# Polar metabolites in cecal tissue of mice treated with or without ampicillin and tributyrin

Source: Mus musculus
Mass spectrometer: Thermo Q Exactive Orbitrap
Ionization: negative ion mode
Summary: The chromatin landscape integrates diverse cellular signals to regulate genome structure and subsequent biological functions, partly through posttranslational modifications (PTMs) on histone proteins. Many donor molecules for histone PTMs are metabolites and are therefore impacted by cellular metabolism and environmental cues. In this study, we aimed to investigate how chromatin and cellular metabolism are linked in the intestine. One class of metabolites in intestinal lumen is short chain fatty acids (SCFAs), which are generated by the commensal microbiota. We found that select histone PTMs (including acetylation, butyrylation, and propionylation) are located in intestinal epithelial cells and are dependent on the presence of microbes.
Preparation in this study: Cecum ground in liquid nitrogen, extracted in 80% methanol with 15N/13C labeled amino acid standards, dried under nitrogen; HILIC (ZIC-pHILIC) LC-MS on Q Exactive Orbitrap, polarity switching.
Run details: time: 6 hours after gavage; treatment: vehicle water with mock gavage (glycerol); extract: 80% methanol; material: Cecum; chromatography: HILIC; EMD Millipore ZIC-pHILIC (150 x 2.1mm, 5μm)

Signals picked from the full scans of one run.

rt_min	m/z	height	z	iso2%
18.00	103.004	4.8e4	-	-
18.03	207.992	2.3e5	1	-
18.03	190.036	1.3e5	-	-
18.03	232.000	7.7e4	-	-
18.07	205.035	1.6e5	1	-
18.07	111.009	1.1e5	-	-
18.07	241.002	6.0e4	-	-
18.07	665.070	5.9e4	1	-
18.10	128.010	4.8e5	-	-
18.10	168.981	3.4e5	1	4
18.10	243.018	2.2e5	-	-
18.10	73.024	1.0e5	-	-
18.10	338.066	8.9e4	1	-
18.10	107.036	5.4e4	-	-
18.13	88.040	1.3e5	-	-
18.13	307.060	1.1e5	1	-
18.14	731.106	6.8e4	1	-
18.16	166.975	1.1e5	-	-
18.16	236.023	6.3e4	-	-
18.17	633.128	3.7e5	1	9
18.17	588.075	1.5e5	1	7
18.17	456.136	1.4e5	1	5
18.17	769.060	1.1e5	1	16
18.17	709.122	1.1e5	1	13
18.20	671.083	2.1e5	1	19
18.20	747.078	1.9e5	1	23
18.20	807.015	6.6e4	1	28
18.22	165.019	2.2e5	1	-
18.22	275.088	9.0e4	-	-
18.22	261.073	5.3e4	-	-
18.23	785.033	1.6e5	1	30
18.23	709.039	1.2e5	1	24
18.23	822.989	1.1e5	1	33
18.23	698.049	5.1e4	2	-
18.23	690.058	5.1e4	1	-
18.26	755.023	6.2e4	1	17
18.26	860.944	6.1e4	1	43
18.29	123.981	6.6e4	-	-
18.29	726.015	1.7e5	-	-
18.29	706.035	1.0e5	2	-
18.29	762.969	5.0e4	1	48
18.32	112.052	3.0e5	-	-
18.32	237.124	2.3e5	1	-
18.32	306.067	1.3e5	2	-
18.32	170.021	1.1e5	-	-
18.32	727.011	1.5e5	1	18
18.32	808.974	9.4e4	1	39
18.32	544.285	5.6e4	-	-
18.35	173.009	4.6e5	1	-
18.35	129.019	3.1e5	1	-
18.35	85.030	1.1e5	-	-
18.35	239.140	5.1e4	-	-
18.35	725.013	4.6e5	-	-
18.38	343.025	2.3e5	2	-
18.38	324.047	1.9e5	2	-
18.38	344.023	4.9e4	-	-
18.38	554.123	5.6e5	1	8
18.42	592.080	9.7e4	1	18
18.48	145.014	5.1e4	-	-
18.51	84.009	3.7e5	1	-
18.51	98.956	1.5e5	-	-
18.51	94.981	8.4e4	-	-
18.51	134.916	5.4e4	-	-
18.51	129.007	5.1e4	-	-
18.54	180.921	2.1e5	-	-
18.54	302.839	9.7e4	-	-
18.61	72.970	2.1e5	-	-
18.61	131.083	1.8e5	-	-
18.61	296.882	1.5e5	-	-
18.61	182.910	1.4e5	-	-
18.61	166.018	8.7e4	-	-
18.61	686.679	6.1e4	-	-
18.61	542.696	4.8e4	-	-
18.64	238.877	5.7e5	-	-
18.64	350.833	3.8e5	-	-
18.64	268.870	2.5e5	-	-
18.64	236.861	2.2e5	-	-
18.64	180.931	1.6e5	-	-
18.64	352.848	1.3e5	-	-
18.64	320.822	1.2e5	-	-
18.64	352.831	1.0e5	-	-
18.64	324.836	7.2e4	-	-
18.64	198.905	6.3e4	-	-
18.64	366.828	5.7e4	-	-
18.64	518.756	1.5e5	1	41
18.64	488.746	1.4e5	1	44
18.64	490.761	1.1e5	1	43
18.64	602.718	1.0e5	1	49
18.64	460.751	7.8e4	1	46
18.64	458.735	7.6e4	-	-
18.64	520.772	6.8e4	1	47
18.64	572.707	6.7e4	1	41
18.64	504.741	5.6e4	-	-
18.64	574.723	5.2e4	1	45
18.67	116.960	5.3e5	-	-
18.67	268.887	4.3e5	-	-
18.67	322.838	2.6e5	-	-
18.67	139.976	2.5e5	-	-
18.67	212.921	1.9e5	-	-
18.67	160.949	1.8e5	-	-
18.67	240.875	1.4e5	-	-
18.67	102.963	1.1e5	-	-
18.67	282.866	1.1e5	-	-
18.67	154.915	8.1e4	-	-
18.67	270.885	8.1e4	-	-
18.67	118.931	5.6e4	-	-
18.67	131.961	5.0e4	-	-
18.70	144.954	4.9e5	-	-
18.70	184.926	1.2e5	-	-
18.73	73.024	1.8e5	-	-
18.73	111.009	1.2e5	-	-
18.77	126.031	1.9e5	-	-
18.77	502.782	8.5e4	1	36
18.77	472.771	7.9e4	1	32
18.77	586.744	6.6e4	-	-
18.77	474.787	6.5e4	1	36
18.77	444.777	5.1e4	-	-
18.80	114.990	2.1e5	-	-
18.80	306.864	1.8e5	-	-
18.80	336.875	9.0e4	-	-
18.80	304.848	9.0e4	-	-
18.80	336.857	4.9e4	-	-
18.81	570.770	5.3e4	-	-
18.83	222.903	3.3e5	-	-
18.83	334.859	2.7e5	-	-
18.83	252.913	2.7e5	-	-
18.83	280.908	1.2e5	-	-
18.83	175.025	7.0e4	-	-
18.84	486.808	7.9e4	1	28
18.84	456.798	7.3e4	1	31
18.84	458.813	6.6e4	1	33
18.86	73.024	2.6e5	-	-
18.86	168.952	2.2e5	-	-
18.86	196.947	2.1e5	-	-
18.86	166.936	1.5e5	-	-
18.86	320.900	1.4e5	-	-
18.86	138.941	1.0e5	-	-
18.86	220.887	1.0e5	-	-
18.86	348.896	7.4e4	-	-
18.86	184.947	7.0e4	-	-
18.86	374.851	5.1e4	-	-
18.87	470.834	9.2e4	1	21
18.87	440.824	9.0e4	1	22
18.87	442.839	8.3e4	1	22
18.87	554.796	6.4e4	-	-
18.90	264.934	3.5e5	-	-
18.90	318.885	3.1e5	-	-
18.90	290.890	2.1e5	-	-
18.90	204.913	1.3e5	-	-
18.90	288.874	9.4e4	-	-
18.90	356.862	7.2e4	-	-
18.90	358.878	7.0e4	-	-
18.90	166.054	6.2e4	-	-
18.90	538.822	8.6e4	1	20
18.90	508.811	5.2e4	-	-
18.90	510.827	5.1e4	-	-
18.90	478.800	4.8e4	-	-
18.93	206.929	4.4e5	-	-
18.93	236.939	4.1e5	-	-
18.93	332.922	1.8e5	-	-
18.93	386.872	6.5e4	-	-
18.93	454.860	1.3e5	1	13
18.93	464.842	7.1e4	-	-
18.93	484.870	7.0e4	1	16
18.93	456.876	6.9e4	1	13
18.93	606.809	6.6e4	1	25
18.96	302.911	4.7e5	-	-
18.96	274.916	2.7e5	-	-
18.96	304.927	1.9e5	-	-
18.96	370.898	1.6e5	-	-
18.96	342.903	1.5e5	-	-
18.96	400.909	5.6e4	-	-
18.96	304.909	5.0e4	-	-
18.97	522.848	1.3e5	1	14
18.97	590.835	1.1e5	1	15
18.97	494.853	7.2e4	1	16
18.97	492.837	7.2e4	1	11
18.97	658.823	6.2e4	1	17
18.97	462.827	6.0e4	1	14
18.97	562.841	5.7e4	1	16
18.97	560.825	5.6e4	-	-
18.97	532.830	5.0e4	-	-
18.99	73.024	3.6e5	-	-
18.99	272.901	1.7e5	-	-
18.99	340.888	1.5e5	-	-
18.99	244.906	5.5e4	-	-
18.99	117.056	5.0e4	-	-
19.00	438.886	1.7e5	1	8
19.00	468.897	1.4e5	1	8
19.00	440.902	1.2e5	1	6
19.02	164.957	2.4e5	-	-
19.02	68.996	9.4e4	-	-
19.02	312.893	9.1e4	-	-
19.02	372.914	7.0e4	-	-
19.02	408.875	6.2e4	-	-
19.03	506.874	2.4e5	1	6
19.03	574.861	2.0e5	1	8
19.03	478.879	1.5e5	1	-
19.03	476.863	1.4e5	1	6
19.03	448.868	1.3e5	1	7
